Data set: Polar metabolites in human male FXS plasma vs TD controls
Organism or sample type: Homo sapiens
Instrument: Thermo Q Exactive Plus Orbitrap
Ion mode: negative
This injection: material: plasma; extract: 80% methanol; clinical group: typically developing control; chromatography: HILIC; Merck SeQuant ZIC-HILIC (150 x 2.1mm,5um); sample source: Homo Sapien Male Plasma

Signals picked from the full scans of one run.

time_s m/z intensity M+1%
135 82.945 1.2e5 -
135 125.000 1.2e5 -
135 343.131 9.7e4 -
135 587.307 8.9e4 -
135 367.249 8.6e4 -
135 260.189 8.2e4 -
135 273.134 7.7e4 -
135 237.007 7.6e4 -
135 395.257 6.5e4 -
135 542.346 1.7e5 -
135 431.219 1.6e5 -
135 395.220 1.4e5 -
135 289.121 1.2e5 -
135 669.061 8.5e4 -
135 409.208 6.8e4 -
136 204.981 4.9e5 -
136 246.075 3.3e5 20
136 109.028 2.4e5 -
136 465.250 1.9e5 -
136 479.031 1.8e5 -
136 230.012 1.6e5 -
136 421.237 7.2e4 -
136 445.296 6.6e4 -
136 309.207 4.5e5 18
136 391.226 1.9e5 -
136 481.028 1.1e5 -
136 521.385 1.0e5 -
136 299.186 9.4e4 -
136 408.224 6.5e4 -
137 131.035 8.2e5 -
137 242.176 6.3e5 12
137 141.091 4.8e5 -
137 528.294 4.5e5 24
137 154.099 2.8e5 -
137 381.205 2.2e5 -
137 347.150 1.6e5 28
137 107.037 1.6e5 -
137 190.050 1.5e5 -
137 325.239 1.4e5 -
137 158.035 1.3e5 -
137 349.238 1.2e5 -
137 169.051 1.1e5 -
137 233.012 9.0e4 -
137 135.019 8.6e4 -
137 123.901 8.0e4 -
138 583.257 7.6e5 35
138 255.100 1.4e5 -
138 636.322 7.4e4 -
139 129.091 8.2e5 -
139 331.130 1.5e5 -
139 112.039 1.2e5 -
139 297.171 8.9e4 -
139 153.091 8.6e4 -
139 299.223 8.5e4 -
139 234.109 7.2e4 -
139 241.108 6.9e4 -
139 256.092 1.5e5 -
139 343.213 9.3e4 -
139 223.061 6.6e4 -
140 254.095 5.0e5 -
140 159.102 3.2e5 -
140 142.099 2.6e5 -
140 262.620 2.3e5 34
140 483.062 1.9e5 -
140 279.015 1.9e5 -
140 263.129 1.7e5 -
140 329.176 1.6e5 -
140 203.057 8.9e4 -
140 230.997 8.5e4 -
140 162.115 7.7e4 -
140 351.166 7.3e4 -
140 264.625 7.0e4 -
140 482.092 6.8e4 -
141 331.192 1.8e5 -
141 415.140 1.3e5 -
141 415.226 1.3e5 -
141 519.370 9.7e4 -
142 131.035 6.3e5 -
142 207.012 3.5e5 -
142 285.207 2.5e5 18
142 185.000 2.2e5 -
142 126.994 2.0e5 -
142 197.154 1.9e5 -
142 187.133 1.4e5 -
142 331.176 1.3e5 -
142 168.115 1.3e5 -
142 129.031 1.2e5 -
142 277.129 1.1e5 -
142 89.036 6.9e4 -
142 528.264 4.4e5 -
142 514.285 2.0e5 -
142 495.026 1.4e5 -
142 485.059 1.2e5 -
142 497.023 8.7e4 -
142 269.151 8.1e4 -
142 495.298 7.7e4 -
142 333.171 6.8e4 -
143 184.016 5.0e5 -
143 235.117 3.0e5 28
143 215.092 2.1e5 -
143 209.081 1.7e5 -
143 515.287 1.4e5 -
143 249.186 1.3e5 -
143 161.107 1.2e5 -
143 259.119 1.2e5 -
143 350.151 8.9e4 -
143 236.134 8.2e4 -
143 295.156 8.1e4 -
143 144.066 7.4e4 -
143 425.231 3.4e5 20
143 430.128 2.9e5 24
143 389.161 2.7e5 22
143 462.178 1.7e5 32
143 238.128 1.5e5 -
143 232.059 1.4e5 -
143 323.223 1.4e5 -
143 447.130 1.2e5 -
143 473.277 9.6e4 -
143 611.381 7.4e4 -
143 341.233 7.0e4 -
143 353.234 6.8e4 -
145 182.045 5.7e5 -
145 283.192 3.3e5 -
145 221.963 2.3e5 -
145 327.218 2.3e5 27
145 297.207 2.2e5 -
145 363.145 2.0e5 30
145 245.139 1.5e5 -
145 295.191 1.5e5 -
145 431.230 1.5e5 -
145 183.138 1.5e5 -
145 138.055 1.4e5 -
145 207.066 1.4e5 -
145 185.154 1.4e5 -
145 301.120 1.3e5 -
145 307.192 1.3e5 -
145 529.267 1.3e5 -
145 163.104 1.2e5 -
145 154.086 1.2e5 -
145 155.070 1.0e5 -
145 335.223 9.6e4 -
145 289.130 8.9e4 -
145 329.233 8.7e4 -
145 166.017 8.7e4 -
145 231.113 8.6e4 -
145 313.120 7.0e4 -
145 339.217 6.5e4 -
145 462.227 6.5e4 -
145 231.088 6.4e4 -
145 223.134 2.7e5 -
145 389.125 1.7e5 -
145 325.202 1.3e5 -
145 315.181 1.2e5 -
145 491.287 1.0e5 -
145 300.182 9.4e4 -
145 269.176 9.0e4 -
145 513.271 8.2e4 -
145 266.116 7.4e4 -
145 601.323 7.1e4 -
145 319.192 6.9e4 -
146 149.060 7.7e5 -
146 378.242 5.4e5 20
146 212.011 5.0e5 -
146 133.057 3.7e5 -
146 204.066 3.0e5 -
146 407.171 2.1e5 21
146 376.225 2.0e5 23
146 255.135 1.9e5 -
146 375.145 1.8e5 -
146 349.202 1.8e5 -
146 236.093 1.5e5 -
146 303.669 1.5e5 -
146 481.245 1.4e5 -
146 213.963 1.3e5 -
146 214.009 1.1e5 -
146 313.202 1.0e5 -
146 323.187 9.7e4 -
146 211.170 8.9e4 -
146 95.013 8.5e4 -
146 271.192 8.1e4 -
146 314.234 7.8e4 -
146 145.086 7.8e4 -
146 199.097 7.6e4 -
146 223.108 7.5e4 -
146 127.039 7.5e4 -
146 281.176 6.9e4 -
146 464.302 6.0e5 28
146 511.291 3.2e5 25
146 407.281 3.0e5 25
146 443.156 2.9e5 22
146 257.176 2.1e5 -
146 463.307 2.0e5 -
146 241.119 1.4e5 -
146 627.376 1.3e5 -
146 221.074 1.3e5 -
146 525.271 1.2e5 -
146 350.211 1.1e5 -
146 321.171 9.0e4 -
146 235.134 8.7e4 -
146 377.197 7.4e4 -
146 599.252 7.3e4 -
146 447.276 6.8e4 -
146 489.271 6.6e4 -
147 218.996 4.2e5 -
147 539.250 3.8e5 29
147 76.003 1.9e5 -
147 252.100 1.6e5 -
147 278.990 1.2e5 -
147 417.213 1.2e5 -
147 363.182 7.9e4 -
147 349.166 7.2e4 -
147 225.077 6.4e4 -
148 336.068 3.3e5 -
148 251.129 2.2e5 -
148 505.208 1.9e5 -
148 393.156 1.5e5 -
148 255.160 1.5e5 -
148 265.108 1.0e5 -
149 224.894 4.4e5 -
149 141.066 8.8e4 -
150 222.897 3.8e5 -
150 166.887 2.0e5 -
150 107.036 1.6e5 -
150 137.023 1.4e5 -
150 226.891 1.4e5 -
150 173.990 1.2e5 -
150 94.992 1.1e5 -
150 89.036 9.1e4 -
150 136.047 8.8e4 -
150 190.061 7.8e4 -
150 149.054 7.8e4 -
150 149.993 7.4e4 -
152 206.996 3.7e5 -
152 341.109 2.5e5 -
152 188.002 2.2e5 -
152 146.024 2.1e5 -
152 118.899 1.1e5 -
152 258.044 6.7e4 -
153 203.997 1.5e5 -
153 249.926 1.2e5 -
153 94.037 6.4e4 -
153 334.211 2.3e5 -
155 171.011 1.7e5 -
155 151.039 1.2e5 -
155 338.065 1.1e5 -
155 130.013 1.0e5 -
155 220.101 7.9e4 -
155 140.071 7.6e4 -
155 164.071 6.8e4 -
155 247.929 1.2e5 -
156 180.033 4.1e5 -
156 93.044 7.3e4 -
157 165.055 2.3e5 -
157 212.002 1.7e5 -
157 178.061 1.4e5 -
157 108.032 1.2e5 -
157 137.939 1.1e5 -
157 192.066 9.8e4 -
157 201.089 9.4e4 -
157 121.003 9.2e4 -
157 90.970 9.1e4 -
157 213.077 8.9e4 -
157 95.060 8.1e4 -
157 130.050 7.7e4 -
157 121.059 7.4e4 -
157 189.041 7.1e4 -
157 190.061 7.1e4 -
157 155.045 6.8e4 -
157 115.014 6.6e4 -
157 187.081 6.4e4 -
158 507.173 1.1e5 32
159 187.062 4.4e5 -
159 164.046 3.1e5 -
159 135.066 2.1e5 -
159 162.078 1.9e5 -
159 209.067 1.8e5 -
159 142.040 1.7e5 -
159 155.035 1.7e5 -
159 147.030 1.5e5 -
159 158.035 1.5e5 -
159 155.946 1.4e5 -
159 199.073 1.3e5 -
159 203.057 1.2e5 -
159 172.070 1.1e5 -
159 149.035 1.1e5 -
159 117.045 1.1e5 -
159 197.082 1.1e5 -
159 158.054 9.4e4 -
159 170.046 9.3e4 -
159 162.041 8.9e4 -
159 144.019 8.9e4 -
159 233.067 8.6e4 -
159 136.014 8.3e4 -
159 92.032 7.7e4 -
159 154.061 7.7e4 -
159 180.077 7.7e4 -
159 111.044 7.4e4 -
159 122.054 7.0e4 -
159 181.051 6.8e4 -
159 149.071 6.5e4 -
159 170.081 6.5e4 -
160 116.927 7.3e5 -
160 173.957 3.7e5 -
160 131.070 2.4e5 -
160 117.927 9.3e4 -
160 84.942 8.0e4 -
162 174.954 2.2e5 -
162 263.974 1.3e5 -
162 127.075 1.1e5 -
162 136.990 8.0e4 -
162 164.034 7.9e4 -
163 74.989 6.2e5 -
163 93.000 2.3e5 -
163 92.020 1.9e5 -
163 166.050 9.7e4 -
163 343.064 7.4e4 -
163 210.931 7.2e4 -
165 94.029 4.1e5 -
165 208.934 2.2e5 -
165 93.018 1.3e5 -
165 147.055 1.1e5 -
165 156.943 9.6e4 -
165 187.073 8.1e4 -
166 211.083 1.7e5 -
166 115.050 1.3e5 -
166 217.072 9.3e4 -
166 170.046 8.0e4 -
166 226.018 1.4e5 -
167 137.071 7.7e4 -
169 125.071 6.4e4 -
170 189.985 1.9e5 -
170 79.956 1.7e5 -
170 72.992 9.5e4 -
170 97.003 9.5e4 -
170 144.066 8.5e4 -
170 123.030 7.9e4 -
170 100.998 7.7e4 -
172 293.013 2.0e5 25
172 140.045 1.3e5 -
172 195.052 1.1e5 -
172 194.939 8.0e4 -
172 311.666 7.9e4 -
173 116.042 1.0e5 -
173 164.071 6.9e4 -
175 98.948 2.0e5 -
175 180.054 8.7e4 -
175 127.039 8.0e4 -
175 103.998 7.2e4 -
175 197.082 6.7e4 -
176 143.070 1.3e5 -
176 209.045 8.1e4 -
176 129.038 7.7e4 -
177 101.059 4.2e5 -
177 148.039 1.6e5 -
177 200.032 1.1e5 -
177 145.061 1.1e5 -
177 141.066 8.2e4 -
177 201.089 7.9e4 -
178 238.969 6.9e4 -
179 162.019 1.3e5 -
179 190.054 1.2e5 -
179 97.065 1.2e5 -
179 154.983 9.6e4 -
179 205.072 9.5e4 -
179 162.041 8.4e4 -
179 95.060 8.1e4 -
180 352.016 6.3e5 -
180 218.996 1.8e5 -
180 273.008 9.9e4 -
180 132.044 6.4e4 -
181 379.092 6.9e4 -
182 195.905 7.8e5 -
182 172.991 5.3e5 -
182 248.080 4.6e5 18
182 135.970 4.3e5 -
182 580.326 2.6e5 -
182 556.326 2.5e5 -
182 107.049 2.2e5 -
182 367.159 2.1e5 -
182 369.174 1.5e5 -
182 409.236 1.3e5 -
182 433.236 1.3e5 -
182 136.990 1.3e5 -
182 154.086 9.7e4 -
182 298.156 9.3e4 -
182 582.342 8.5e4 -
182 313.931 8.0e4 -
182 448.307 7.2e4 -
182 241.072 6.9e4 -
182 153.066 6.5e4 -
183 108.038 4.2e5 -
183 96.008 2.9e5 -
183 138.030 2.9e5 -
183 132.019 2.7e5 -
183 98.035 2.2e5 -
183 224.094 1.6e5 -
183 158.054 1.4e5 -
183 123.030 1.3e5 -
183 84.027 1.3e5 -
183 253.084 1.2e5 -
